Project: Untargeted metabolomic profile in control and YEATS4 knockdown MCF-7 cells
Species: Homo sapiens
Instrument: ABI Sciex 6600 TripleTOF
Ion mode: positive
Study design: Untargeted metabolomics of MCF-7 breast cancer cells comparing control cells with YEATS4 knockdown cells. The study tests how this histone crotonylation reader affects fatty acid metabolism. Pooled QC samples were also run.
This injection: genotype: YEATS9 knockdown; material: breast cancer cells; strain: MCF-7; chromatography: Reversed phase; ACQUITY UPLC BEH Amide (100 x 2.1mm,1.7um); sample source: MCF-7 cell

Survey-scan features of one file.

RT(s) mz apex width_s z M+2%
82 549.509 1.7e3 10 - -
83 856.618 3.5e3 39 - -
83 163.128 2.6e3 12 1 -
83 859.640 1.4e3 37 - -
83 888.685 2.2e3 15 - -
84 296.146 3.6e3 15 - -
85 137.069 2.6e3 15 - -
85 890.700 2.2e3 17 1 -
85 253.117 1.4e3 21 - -
85 829.599 1.8e3 38 - -
85 623.534 1.4e3 6 1 -
86 211.115 3.0e3 9 - -
86 280.172 1.7e3 24 - -
87 309.150 3.4e3 19 - -
87 147.085 1.6e3 26 - -
87 822.635 4.7e3 24 - -
89 860.653 9.1e3 24 - -
89 820.619 5.2e3 23 1 -
89 823.638 2.6e3 23 1 -
89 385.287 1.7e3 19 - -
89 72.083 1.5e3 8 - -
90 818.605 4.0e3 21 1 -
90 254.221 3.1e3 8 1 -
90 850.665 1.4e3 24 - -
90 797.622 4.0e3 20 - -
90 848.653 2.3e3 21 1 -
91 790.572 1.5e4 20 1 -
91 153.071 4.5e3 9 - -
91 694.558 2.7e3 14 - -
92 837.655 1.1e4 24 1 -
92 828.587 3.0e3 28 1 -
92 649.546 1.7e3 15 - -
93 794.603 1.4e4 17 1 -
93 272.305 3.8e3 9 1 -
93 537.184 2.5e3 4 - -
93 538.186 1.8e3 12 - -
93 288.210 1.5e3 7 - -
94 792.588 1.4e4 18 - -
94 796.618 7.8e3 20 - -
94 815.669 2.0e3 22 - -
94 839.667 1.8e3 24 - -
94 715.545 1.6e3 5 - -
94 135.059 1.4e3 10 - -
95 625.543 5.0e3 15 1 20
95 388.269 4.3e3 21 1 -
95 127.054 2.5e3 10 - -
96 282.290 5.9e3 8 - -
96 800.648 3.4e3 15 - -
96 623.529 2.7e3 12 1 -
97 793.591 7.1e3 19 - -
97 300.300 7.1e3 7 1 -
97 763.542 5.1e3 9 - -
97 802.571 3.5e3 17 1 -
97 283.293 2.0e3 6 - -
97 812.648 9.3e3 19 1 -
97 814.665 4.2e3 17 - -
97 251.106 3.4e3 15 - -
97 749.612 2.7e3 9 - -
98 280.272 1.8e3 6 - -
99 739.542 1.3e4 15 - -
99 144.070 5.8e3 8 - -
99 798.633 3.9e3 21 - -
99 776.554 2.8e3 20 1 -
99 74.062 6.7e3 6 - -
99 161.098 3.0e3 8 - -
100 801.653 1.8e3 12 - -
100 599.526 1.7e3 15 1 -
101 202.187 4.2e3 9 - -
101 597.511 2.3e3 16 1 -
101 612.208 2.1e3 29 1 -
101 112.054 1.4e3 33 - -
101 432.297 3.9e3 20 1 -
101 256.309 3.6e3 17 1 -
101 170.077 3.2e3 33 - -
101 302.317 2.2e3 18 - -
101 701.520 1.5e3 16 - -
102 122.063 2.4e3 7 - -
102 750.540 2.2e3 18 1 -
102 282.130 1.7e3 8 - -
102 662.503 1.5e3 20 - -
103 740.552 1.5e4 21 1 -
103 168.071 1.2e4 28 - -
103 736.524 1.2e4 10 1 -
103 237.205 1.5e3 43 - -
103 775.634 6.3e3 8 - -
103 757.273 2.3e3 11 - -
103 758.259 1.6e3 17 - -
104 229.133 1.6e3 9 - -
104 245.276 3.3e3 22 - -
105 742.568 1.2e4 16 1 -
105 712.521 4.2e3 16 - -
105 756.266 4.0e3 11 1 -
105 796.568 3.2e3 10 1 -
105 254.220 2.3e3 3 - -
105 84.083 1.6e3 8 - -
108 326.390 1.8e3 5 - -
108 267.155 1.4e4 14 - -
108 722.591 7.2e3 11 1 -
109 575.532 4.6e3 10 - -
109 184.080 4.5e3 14 - -
109 476.326 4.1e3 19 - -
109 770.544 4.0e3 15 1 -
109 728.328 3.9e3 13 1 -
109 564.381 3.2e3 6 - -
109 393.299 2.6e3 4 - -
109 576.525 1.9e3 5 - -
109 801.572 1.8e3 12 - -
109 742.285 1.5e3 8 - -
109 603.557 1.4e3 8 1 -
109 831.627 1.4e3 7 - -
109 818.601 1.4e3 3 - -
109 717.369 1.4e3 9 - -
109 822.599 1.4e3 4 - -
109 217.116 4.1e3 20 - -
109 575.524 3.0e3 12 - -
109 253.117 2.2e3 13 - -
109 751.557 1.5e3 5 - -
110 86.062 1.6e3 8 - -
111 714.537 9.8e3 13 1 -
111 702.389 4.8e3 8 - -
111 268.158 2.5e3 14 - -
111 713.525 2.5e3 13 - -
112 836.643 4.0e3 6 - -
112 537.188 3.0e3 51 - -
112 116.074 3.0e3 8 - -
112 716.364 2.1e3 6 - -
112 549.505 1.8e3 5 - -
112 152.075 1.4e3 8 - -
113 332.344 4.8e3 4 1 -
113 547.494 3.6e3 9 1 -
113 824.611 2.7e3 11 1 -
113 811.642 2.5e3 13 - -
113 272.140 1.9e3 7 - -
113 224.081 1.8e3 11 - -
113 520.355 3.0e3 17 - -
113 710.502 2.4e3 18 1 -
113 799.603 2.0e3 6 - -
114 298.358 7.4e3 4 1 -
114 312.375 3.0e3 4 - -
115 674.503 3.5e3 9 1 -
115 698.503 3.2e3 9 1 -
115 538.185 2.3e3 49 - -
115 285.109 2.0e3 43 - -
115 327.024 1.8e3 7 - -
115 791.596 1.6e3 6 - -
116 664.519 7.7e3 8 1 -
116 329.017 2.1e3 10 - -
116 662.503 7.2e3 8 1 -
116 170.077 2.7e3 22 - -
116 539.298 2.3e3 10 1 -
116 83.062 2.2e3 9 - -
117 284.342 8.7e3 3 1 -
117 244.273 6.3e3 5 - -
117 132.048 2.6e3 16 - -
117 557.309 2.2e3 10 - -
117 660.485 1.7e3 9 1 -
117 311.270 1.6e3 14 - -
117 549.507 1.5e3 4 - -
117 799.596 1.5e3 9 - -
117 385.288 1.4e3 12 - -
118 316.296 1.8e3 11 - -
118 280.173 1.5e3 22 - -
118 340.273 3.6e3 12 - -
118 802.627 3.1e3 10 1 -
118 800.611 2.3e3 13 1 -
118 648.488 2.2e3 8 1 -
119 256.309 8.3e3 4 1 -
119 167.087 6.7e3 10 - -
119 146.064 1.9e3 15 - -
119 221.100 1.4e3 18 - -
120 81.047 4.5e3 17 - -
120 798.596 2.9e3 15 - -
120 796.577 2.1e3 6 - -
120 272.305 2.1e3 8 1 -
120 112.055 2.0e3 9 - -
120 336.188 4.2e3 3 - -
121 908.657 6.1e3 3 1 -
121 493.312 4.9e3 8 1 10
121 339.303 3.9e3 12 - -
121 511.323 3.8e3 9 1 13
121 475.301 3.5e3 9 1 -
121 878.605 1.8e3 4 1 -
121 854.606 8.3e3 5 1 -
121 180.181 5.9e3 9 - -
121 198.192 5.3e3 10 1 -
121 912.688 4.1e3 3 1 -
121 910.670 3.9e3 3 1 -
121 163.154 2.7e3 10 - -
121 880.621 2.0e3 4 1 -
121 533.306 1.9e3 9 1 -
121 282.157 1.4e3 5 - -
122 359.250 8.7e3 8 1 7
122 774.598 8.2e3 10 1 -
122 856.619 6.0e3 7 1 -
122 882.637 5.4e3 5 1 -
122 302.317 3.3e3 4 1 -
122 107.052 2.9e3 20 - -
122 181.165 2.3e3 5 - -
122 887.670 2.2e3 5 - -
122 852.589 2.1e3 4 1 -
123 776.614 1.2e4 12 1 -
123 882.642 4.0e3 6 1 -
123 858.636 4.0e3 5 1 -
123 137.050 2.5e3 7 - -
123 212.125 2.0e3 5 - -
123 890.700 3.0e3 4 1 28
123 171.155 2.9e3 7 - -
123 888.685 2.8e3 5 1 -
123 608.411 1.7e3 16 1 -
124 860.653 1.4e4 5 1 -
124 820.620 6.4e3 5 1 -
124 818.606 5.8e3 4 1 -
124 822.634 5.8e3 5 1 -
124 139.101 1.6e3 7 - -
125 828.587 7.5e3 5 1 -
125 848.651 3.6e3 5 1 -
125 826.572 3.5e3 3 1 -
125 842.604 2.8e3 4 1 -
125 391.303 1.4e3 8 - -
125 796.616 1.1e4 3 1 -
125 314.355 1.8e3 3 - -
125 342.314 1.4e3 7 - -
126 748.582 1.3e4 13 1 -
126 802.570 1.0e4 3 1 -
126 750.593 5.8e3 12 1 -
126 814.666 5.7e3 4 1 -
126 798.633 5.2e3 3 1 -
126 452.239 3.1e3 8 1 -
126 204.112 2.3e3 15 - -
127 318.313 9.6e3 5 - -
127 801.656 2.2e3 3 - -
127 677.485 1.8e3 6 - -
127 824.589 1.8e3 3 1 -
127 313.169 1.6e3 5 - -
127 649.547 1.5e3 3 - -
127 282.131 4.4e3 10 1 -
128 625.542 3.0e3 5 - -
128 284.306 2.4e3 6 - -
128 623.529 2.2e3 4 1 -
128 626.548 2.2e3 4 - -
128 398.780 1.5e3 4 - -
129 796.561 5.9e3 4 1 41
129 756.271 4.7e3 5 - -
129 597.510 2.7e3 2 - -
129 778.078 2.3e3 3 - -
129 265.114 2.1e3 6 - -
129 160.081 2.0e3 6 - -
129 301.153 1.8e3 21 - -
129 598.516 1.7e3 4 - -
129 736.521 1.2e4 3 1 -
129 177.108 1.8e3 5 - -
130 728.317 5.1e3 4 1 -
130 730.328 4.6e3 4 - -
130 184.079 3.9e3 5 - -
130 320.307 3.4e3 4 1 -
130 751.052 2.9e3 4 1 -
130 1116.344 2.8e3 3 - -
130 298.358 2.7e3 11 1 -
130 144.085 2.0e3 4 - -
130 384.762 1.9e3 5 - -
130 599.527 1.8e3 7 - -
130 385.769 1.7e3 6 - -
131 742.566 1.2e4 3 - -
131 256.310 3.8e3 6 1 -
131 239.183 1.8e3 2 - -
131 712.517 5.2e3 6 1 -
131 312.378 3.0e3 4 - -
131 836.657 2.7e3 4 - -
131 703.381 2.5e3 5 - -
131 738.044 2.0e3 4 1 -
131 663.480 1.9e3 12 - -
131 1102.326 1.6e3 3 - -
131 284.342 1.5e3 4 - -
131 758.262 1.5e3 6 - -
132 722.565 5.9e3 8 1 -
132 650.466 4.6e3 7 1 -
132 576.530 3.2e3 4 - -
132 724.029 2.7e3 3 - -
132 371.330 2.3e3 39 - -
132 316.296 2.1e3 8 - -
132 371.752 2.1e3 5 - -
132 603.558 1.8e3 6 - -
132 725.518 1.7e3 5 - -
132 822.597 1.5e3 6 1 -
132 263.095 9.5e3 10 1 -
132 211.126 8.9e3 6 - -
132 743.516 6.7e3 2 - -
132 575.525 5.0e3 5 - -
132 724.526 4.3e3 4 1 -
132 648.449 3.9e3 6 1 -
132 623.442 2.3e3 5 - -
132 612.208 2.2e3 35 - -
132 577.540 2.0e3 4 - -
132 419.331 1.6e3 16 - -
133 328.225 5.2e3 6 - -
133 132.084 4.0e3 5 - -
133 547.491 3.4e3 4 - -
133 711.504 2.3e3 6 - -
133 131.072 2.3e3 17 - -
133 309.139 2.2e3 7 - -
133 557.310 1.8e3 4 1 -
133 118.069 1.8e3 9 - -
133 304.298 1.6e3 6 - -
133 675.460 1.6e3 6 - -
133 824.610 1.4e3 9 - -
134 698.504 4.9e3 3 1 -
134 510.473 3.6e3 6 1 -
134 622.433 3.1e3 8 - -
134 674.502 2.9e3 5 - -
134 112.054 2.3e3 41 - -
134 549.509 2.3e3 3 - -
134 790.590 2.2e3 5 - -
134 345.234 2.0e3 5 - -
134 550.512 1.5e3 4 - -
134 664.518 6.5e3 4 1 15
134 157.081 3.7e3 19 - -
134 530.441 3.0e3 6 1 -
134 146.064 2.9e3 16 - -
134 265.114 2.7e3 16 - -
134 147.060 1.8e3 9 - -
134 686.504 1.7e3 4 - -
135 650.501 1.2e4 3 - -
135 662.505 8.4e3 3 1 -
135 235.128 4.5e3 5 - -
135 100.078 2.4e3 18 - -
135 204.094 2.1e3 5 - -
135 206.097 1.9e3 23 - -
135 652.508 1.6e3 3 - -
136 111.058 1.4e4 37 - -
136 166.091 4.3e3 6 - -
136 339.149 3.0e3 5 1 -
136 504.424 2.8e3 6 1 21
136 802.630 2.0e3 5 - -
136 273.101 1.5e3 5 - -
136 244.273 8.9e3 3 1 -
136 236.086 3.9e3 10 - -
136 482.440 2.8e3 8 1 -
136 798.595 1.9e3 9 1 -
136 120.084 1.8e3 14 - -
136 796.574 1.7e3 6 1 -
137 502.410 8.7e3 5 1 -
137 298.108 5.3e3 16 - -
137 533.306 5.1e3 4 1 -
137 511.324 4.4e3 4 1 -
137 127.054 2.7e3 6 - -
137 493.311 2.3e3 4 1 -
137 284.306 2.3e3 4 - -
137 361.133 1.7e3 8 - -
137 475.298 1.6e3 5 - -
138 318.313 1.4e4 4 1 -
138 130.069 1.3e4 18 - -
138 776.612 7.3e3 4 1 18
138 774.598 4.8e3 4 1 -
138 208.053 2.2e3 7 - -
138 550.371 2.1e3 6 1 -
138 776.616 7.6e3 8 1 18
138 835.701 1.5e3 11 - -
139 137.050 8.9e3 4 - -
139 472.362 3.3e3 6 1 -
139 305.097 2.7e3 5 1 -
139 456.420 1.6e3 10 1 -
139 342.312 1.4e3 4 - -
140 748.581 1.2e4 4 1 -
140 454.406 9.4e3 6 1 -
140 313.286 3.9e3 3 - -
140 158.065 3.8e3 16 - -
140 807.670 2.4e3 11 - -
140 770.560 1.9e3 3 - -
140 113.049 1.7e3 16 - -
141 676.484 4.4e3 5 1 -
141 750.597 3.8e3 6 1 -
141 217.114 3.6e3 42 - -
141 524.355 3.4e3 5 1 -
141 281.109 2.7e3 14 - -
141 440.391 2.5e3 5 1 -
141 221.100 1.7e3 24 - -
141 257.268 1.7e3 4 - -
141 474.375 1.6e3 6 - -
141 452.391 1.5e3 6 - -
141 186.229 1.2e4 3 - -
141 369.175 7.3e3 6 1 15
141 210.192 5.4e3 5 1 -
141 74.062 4.5e3 17 - -
141 311.271 3.8e3 3 - -
141 310.214 3.0e3 20 - -
141 237.204 2.7e3 11 - -
141 450.375 2.5e3 6 1 -
141 268.182 2.2e3 4 - -
141 84.046 2.1e3 23 - -
141 505.276 1.8e3 3 - -
141 330.209 1.7e3 4 - -
141 442.407 1.6e3 5 1 -
141 286.194 1.5e3 5 - -
141 381.232 1.5e3 3 - -
141 736.583 1.4e3 3 1 -
142 175.092 7.4e3 18 - -
142 448.360 5.6e3 5 1 -
142 539.297 5.0e3 3 1 -
142 314.191 4.5e3 5 1 -
142 557.309 4.2e3 3 1 27
